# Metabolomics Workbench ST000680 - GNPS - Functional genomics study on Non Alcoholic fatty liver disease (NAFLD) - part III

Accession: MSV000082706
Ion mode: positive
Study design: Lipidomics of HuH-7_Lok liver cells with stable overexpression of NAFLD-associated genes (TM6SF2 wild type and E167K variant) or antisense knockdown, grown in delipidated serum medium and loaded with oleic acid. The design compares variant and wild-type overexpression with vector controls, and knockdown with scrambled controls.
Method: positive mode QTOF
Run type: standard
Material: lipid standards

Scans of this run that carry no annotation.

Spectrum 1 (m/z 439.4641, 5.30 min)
mz: [59.065, 83.091, 88.113, 102.132, 155.028, 219.049, 301.134, 352.361, 357.141, 379.118, 379.134, 379.167, 398.295, 422.338, 422.361, 439.463]
y: [8, 4, 100, 6, 9, 10, 6, 25, 4, 4, 18, 4, 24, 9, 14, 58]

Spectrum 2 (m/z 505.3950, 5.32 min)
mz: [59.063, 88.112, 89.062, 95.087, 149.020, 353.230, 384.975, 391.280, 400.956, 417.139, 431.349, 445.193, 470.347, 487.349, 487.439, 488.346, 488.390, 496.859]
y: [100, 9, 15, 11, 39, 15, 16, 11, 16, 11, 11, 17, 12, 24, 12, 24, 24, 18]

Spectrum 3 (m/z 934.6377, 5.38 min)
mz: [415.176, 471.237, 527.299, 563.223, 581.236, 583.364, 619.289, 637.299, 639.426, 675.351, 693.362, 731.413, 749.425, 787.476, 805.483, 843.537, 861.543, 934.636]
y: [4, 4, 7, 2, 4, 2, 2, 6, 2, 4, 10, 6, 17, 1, 6, 1, 2, 100]

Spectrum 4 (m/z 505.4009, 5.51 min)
mz: [59.064, 115.085, 496.881, 505.396]
y: [13, 1, 1, 100]

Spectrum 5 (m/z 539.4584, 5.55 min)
mz: [59.063, 88.113, 105.029, 149.021, 149.102, 191.106, 208.150, 252.133, 261.113, 282.054, 301.153, 452.400, 452.425, 479.263, 479.282, 522.126, 522.404, 522.437]
y: [52, 100, 7, 3, 5, 5, 5, 7, 42, 4, 6, 11, 4, 18, 17, 4, 18, 4]

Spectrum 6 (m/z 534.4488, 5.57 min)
mz: [88.113, 143.119, 144.109, 307.116, 397.042, 419.245, 439.128, 439.148, 457.273, 474.271, 475.292, 475.311, 517.348, 534.452]
y: [36, 4, 3, 4, 3, 16, 13, 5, 5, 3, 8, 2, 50, 100]

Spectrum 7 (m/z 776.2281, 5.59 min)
mz: [207.031, 223.062, 223.083, 267.003, 281.053, 297.087, 326.976, 341.025, 355.070, 371.100, 415.036, 429.086, 445.120, 498.458, 503.115, 519.130, 741.185, 776.233]
y: [2, 4, 1, 5, 8, 4, 1, 9, 29, 33, 3, 12, 18, 1, 10, 8, 16, 100]

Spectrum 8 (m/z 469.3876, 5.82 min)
mz: [71.089, 133.086, 183.211, 199.098, 253.306, 284.181, 353.297, 469.393]
y: [6, 6, 7, 21, 36, 4, 38, 100]

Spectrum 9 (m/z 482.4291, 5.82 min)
mz: [59.062, 59.074, 414.278, 441.294, 441.314, 465.392, 482.425]
y: [11, 3, 2, 6, 16, 6, 100]

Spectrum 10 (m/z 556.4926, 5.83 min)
mz: [88.114, 89.060, 371.240, 391.274, 500.337, 539.391, 539.421, 556.491]
y: [38, 2, 8, 3, 2, 2, 7, 100]

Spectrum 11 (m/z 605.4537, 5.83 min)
mz: [59.063, 605.456]
y: [19, 100]

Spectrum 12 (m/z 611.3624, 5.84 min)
mz: [59.061, 356.076, 443.179, 499.236, 555.286, 555.307, 611.364]
y: [2, 3, 7, 51, 12, 17, 100]

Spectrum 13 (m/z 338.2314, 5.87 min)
mz: [59.063, 60.065, 60.084, 69.072, 81.071, 83.090, 88.114, 111.119, 135.117, 149.023, 149.134, 163.148, 256.264, 279.172, 280.102, 303.233, 303.303, 321.313]
y: [100, 17, 17, 4, 4, 4, 3, 3, 4, 6, 6, 3, 6, 6, 6, 4, 17, 22]

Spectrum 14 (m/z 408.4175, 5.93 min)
mz: [71.087, 113.132, 149.023, 167.033, 261.148, 279.159, 326.341, 391.283, 408.419]
y: [3, 4, 100, 15, 4, 12, 6, 72, 28]

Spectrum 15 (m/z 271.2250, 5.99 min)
mz: [59.064, 109.099, 128.030, 169.965, 187.147, 253.206]
y: [64, 11, 24, 41, 43, 100]

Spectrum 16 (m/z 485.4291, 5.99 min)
mz: [59.064, 71.070, 256.258, 301.137, 324.225]
y: [100, 7, 4, 14, 19]

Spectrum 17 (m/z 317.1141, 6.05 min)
mz: [88.112, 98.976, 103.135, 128.954, 210.992, 238.911, 246.234, 256.963, 257.079, 259.153, 264.240, 282.211, 282.248, 300.156, 300.164, 300.235, 300.256, 317.115]
y: [2, 4, 1, 5, 2, 1, 2, 23, 2, 2, 3, 3, 5, 2, 2, 3, 1, 100]

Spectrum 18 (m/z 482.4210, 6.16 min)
mz: [59.067, 123.079, 149.098, 151.110, 167.105, 177.098, 195.099, 195.112, 212.118, 213.115, 465.402]
y: [9, 9, 7, 10, 14, 4, 9, 22, 4, 13, 100]

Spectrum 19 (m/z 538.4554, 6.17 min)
mz: [59.062, 59.070, 260.097, 281.054, 521.118]
y: [100, 41, 34, 9, 36]

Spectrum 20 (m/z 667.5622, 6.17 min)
mz: [59.063, 59.068, 389.233, 650.400, 667.566]
y: [6, 3, 3, 4, 100]

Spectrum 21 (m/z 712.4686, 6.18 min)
mz: [102.125, 165.101, 193.155, 193.167, 221.157, 323.197, 363.167, 363.187, 419.226, 475.292, 475.313, 517.355, 537.452, 573.403, 639.386, 647.431, 695.449, 712.470]
y: [5, 6, 7, 6, 15, 14, 18, 16, 41, 49, 30, 7, 8, 28, 9, 22, 100, 85]

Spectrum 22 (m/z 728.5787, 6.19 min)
mz: [184.073, 516.518, 534.536, 556.492, 556.510, 680.495, 717.586, 718.585, 728.578]
y: [20, 3, 5, 8, 5, 28, 100, 5, 53]

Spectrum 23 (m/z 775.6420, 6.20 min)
mz: [184.073, 717.588, 775.642]
y: [15, 100, 22]

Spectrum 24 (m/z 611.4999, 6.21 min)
mz: [59.063, 293.078, 356.074, 387.115, 443.176, 499.238, 555.300, 576.503, 611.498]
y: [5, 3, 4, 4, 32, 100, 62, 9, 92]

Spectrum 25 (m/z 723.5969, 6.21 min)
mz: [485.325, 516.507, 534.524, 540.534, 663.454, 663.492, 664.523, 706.471, 721.272, 723.599]
y: [1, 1, 2, 9, 1, 1, 22, 2, 2, 100]

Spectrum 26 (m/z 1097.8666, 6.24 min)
mz: [680.481, 739.572, 1037.588, 1080.664]
y: [26, 100, 32, 44]

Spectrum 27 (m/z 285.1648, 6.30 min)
mz: [59.063, 116.956, 140.011, 142.089, 155.033, 164.993, 173.043, 181.013, 182.097, 184.101, 201.125, 225.004, 226.991, 229.108, 243.173, 249.198, 267.194, 268.114]
y: [13, 26, 9, 25, 100, 9, 13, 29, 10, 64, 55, 26, 33, 92, 15, 15, 70, 24]

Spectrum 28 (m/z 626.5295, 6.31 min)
mz: [217.148, 259.207, 277.218, 295.227, 309.242, 327.254, 591.489, 609.510, 626.533]
y: [4, 3, 23, 38, 34, 28, 7, 80, 100]

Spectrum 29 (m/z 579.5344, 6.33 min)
mz: [301.142, 579.535]
y: [100, 46]

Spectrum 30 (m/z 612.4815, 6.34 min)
mz: [161.096, 205.089, 223.091, 223.103, 225.114, 251.092, 269.101, 287.112, 477.395, 499.232, 500.228, 500.251, 521.375, 539.390, 555.307, 556.304, 556.428, 612.479]
y: [3, 2, 4, 2, 9, 19, 30, 3, 15, 5, 3, 6, 8, 49, 4, 10, 4, 100]

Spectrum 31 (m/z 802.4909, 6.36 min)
mz: [445.201, 463.231, 532.240, 715.456, 802.490]
y: [23, 3, 19, 68, 100]

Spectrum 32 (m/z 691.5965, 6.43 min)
mz: [88.112, 301.140, 413.264, 691.599]
y: [5, 28, 100, 50]

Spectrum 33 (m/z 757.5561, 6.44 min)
mz: [179.026, 367.249, 579.511, 579.540, 757.551]
y: [6, 3, 4, 21, 100]

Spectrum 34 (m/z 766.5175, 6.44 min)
mz: [292.226, 579.531, 580.537, 581.540, 625.512]
y: [13, 17, 28, 100, 23]

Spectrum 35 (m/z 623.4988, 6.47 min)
mz: [59.065, 283.157, 291.214, 328.078, 335.208, 336.205, 588.452, 605.489, 606.501, 623.499]
y: [7, 2, 2, 2, 3, 2, 4, 4, 41, 100]

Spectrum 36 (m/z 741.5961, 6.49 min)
mz: [59.062, 129.101, 350.329, 350.355, 351.102, 463.384, 468.328, 558.527, 600.517, 682.525, 723.396, 741.592]
y: [4, 2, 2, 6, 1, 7, 4, 2, 3, 3, 1, 100]

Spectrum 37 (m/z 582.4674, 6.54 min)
mz: [59.064, 165.091, 189.090, 191.105, 209.121, 211.103, 235.091, 253.107, 271.120, 301.148, 302.143, 303.145, 491.361, 523.398, 547.435, 547.474, 565.447, 582.471]
y: [3, 7, 3, 14, 3, 3, 3, 18, 6, 4, 5, 6, 5, 36, 8, 3, 39, 100]

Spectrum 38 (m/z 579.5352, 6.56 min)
mz: [301.141, 579.531]
y: [97, 100]

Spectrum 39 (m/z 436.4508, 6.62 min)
mz: [149.023, 167.033, 261.051, 261.152, 279.158, 293.178, 354.372, 377.129, 391.285, 395.106, 401.260, 419.314, 419.332, 436.451]
y: [9, 2, 1, 1, 2, 1, 24, 4, 10, 1, 1, 4, 1, 100]

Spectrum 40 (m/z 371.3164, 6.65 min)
mz: [59.063, 71.086, 88.109, 101.062, 111.042, 128.950, 129.057, 147.065, 166.950, 241.176, 259.185, 268.963, 371.316]
y: [65, 6, 13, 22, 9, 4, 23, 24, 11, 13, 13, 3, 100]

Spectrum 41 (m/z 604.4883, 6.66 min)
mz: [149.095, 163.110, 191.100, 213.121, 252.126, 288.204, 290.207, 334.188, 334.201, 352.215, 441.323, 587.385, 587.413, 604.495]
y: [2, 1, 1, 3, 2, 3, 16, 4, 3, 1, 9, 5, 1, 100]

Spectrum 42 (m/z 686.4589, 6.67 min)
mz: [149.022, 167.033, 205.086, 279.159, 313.280, 391.283, 408.310, 413.299, 523.474, 537.502, 651.495, 686.466]
y: [37, 8, 12, 33, 3, 100, 5, 7, 11, 3, 4, 6]

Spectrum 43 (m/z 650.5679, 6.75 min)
mz: [59.063, 88.113, 282.288, 297.267, 301.140, 301.154, 308.284, 355.106, 369.340, 372.329, 413.272, 465.329, 563.495, 615.313, 633.371, 633.607, 648.440, 650.566]
y: [1, 11, 1, 1, 1, 1, 1, 1, 1, 1, 1, 1, 1, 2, 1, 1, 1, 100]

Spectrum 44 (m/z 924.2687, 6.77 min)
mz: [221.084, 223.063, 266.999, 281.051, 297.081, 341.018, 355.069, 371.101, 415.044, 429.088, 445.120, 503.107, 519.142, 577.132, 651.133, 873.214, 889.226, 924.262]
y: [1, 1, 2, 4, 2, 6, 16, 16, 1, 14, 11, 3, 2, 1, 1, 1, 10, 100]

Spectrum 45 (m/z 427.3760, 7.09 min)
mz: [105.029, 121.107, 139.111, 149.018, 185.115, 203.133, 262.980, 279.087, 289.941, 297.239, 315.263, 339.036, 344.985, 367.269, 383.177, 390.941, 410.403, 410.431]
y: [22, 9, 15, 10, 100, 7, 13, 5, 11, 17, 43, 6, 36, 19, 58, 10, 10, 10]

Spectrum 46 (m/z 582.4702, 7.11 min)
mz: [165.092, 193.084, 193.101, 211.095, 282.265, 301.136, 302.145, 303.139, 311.267, 452.351, 453.361, 463.378, 537.530, 537.544, 547.428, 547.442, 547.481, 582.475]
y: [35, 9, 5, 19, 3, 7, 3, 3, 10, 7, 4, 58, 14, 11, 4, 2, 4, 100]

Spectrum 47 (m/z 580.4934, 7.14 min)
mz: [139.038, 181.052, 199.056, 207.102, 209.117, 237.111, 301.141, 302.144, 451.338, 451.382, 489.390, 506.405, 507.390, 507.420, 563.452, 563.477, 563.496, 563.505]
y: [7, 32, 4, 4, 8, 6, 81, 100, 58, 5, 7, 5, 10, 10, 10, 8, 8, 10]

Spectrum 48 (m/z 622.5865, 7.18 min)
mz: [59.063, 71.063, 605.487, 622.590]
y: [4, 19, 25, 100]

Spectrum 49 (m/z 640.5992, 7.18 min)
mz: [88.113, 89.116, 264.269, 282.277, 283.262, 516.532, 534.517, 534.545, 535.515, 552.526, 552.554, 553.531, 574.508, 596.491, 596.520]
y: [100, 22, 67, 4, 7, 29, 84, 30, 72, 28, 23, 39, 18, 21, 8]

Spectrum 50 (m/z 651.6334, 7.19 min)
mz: [88.114, 264.270, 282.275, 334.235, 335.242, 335.257, 516.518, 534.526, 543.480, 552.499, 552.536, 552.569, 569.364, 651.627]
y: [6, 31, 9, 17, 14, 3, 29, 100, 4, 3, 25, 6, 4, 48]

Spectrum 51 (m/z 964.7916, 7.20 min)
mz: [413.267, 574.513, 964.789]
y: [18, 100, 74]

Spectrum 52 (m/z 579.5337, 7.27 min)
mz: [301.140, 579.534]
y: [90, 100]

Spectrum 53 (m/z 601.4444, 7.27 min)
mz: [59.064, 247.127, 545.379, 555.436, 601.439]
y: [1, 6, 12, 24, 100]

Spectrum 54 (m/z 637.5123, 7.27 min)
mz: [59.065, 88.112, 88.120, 637.518]
y: [8, 5, 2, 100]

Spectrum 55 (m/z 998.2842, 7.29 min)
mz: [281.048, 341.015, 355.069, 355.089, 371.101, 415.033, 429.067, 429.083, 429.106, 445.114, 503.114, 519.153, 579.514, 579.542, 720.542, 725.144, 963.251, 998.286]
y: [5, 6, 10, 3, 13, 2, 3, 9, 3, 12, 3, 2, 6, 3, 5, 4, 7, 100]

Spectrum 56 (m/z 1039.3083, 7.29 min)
mz: [59.062, 59.068, 979.423, 1039.308]
y: [4, 1, 3, 100]

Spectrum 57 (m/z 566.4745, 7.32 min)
mz: [57.076, 167.107, 195.103, 213.115, 447.384, 465.392, 475.403, 549.441, 549.469]
y: [7, 9, 31, 9, 6, 100, 3, 29, 15]

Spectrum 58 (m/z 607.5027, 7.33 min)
mz: [59.064, 546.924, 590.477]
y: [100, 21, 36]

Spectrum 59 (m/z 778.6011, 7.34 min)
mz: [473.338, 579.508, 579.540, 593.532, 720.537, 720.570, 725.604, 743.612, 743.661, 761.648, 778.607]
y: [8, 7, 34, 7, 11, 42, 17, 31, 24, 8, 100]

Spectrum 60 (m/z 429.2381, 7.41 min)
mz: [88.114, 89.118, 295.191, 309.174, 324.990, 341.021, 366.889, 383.319, 383.329, 388.079, 411.012, 411.225, 429.239]
y: [3, 1, 3, 2, 1, 1, 2, 1, 5, 1, 1, 1, 100]
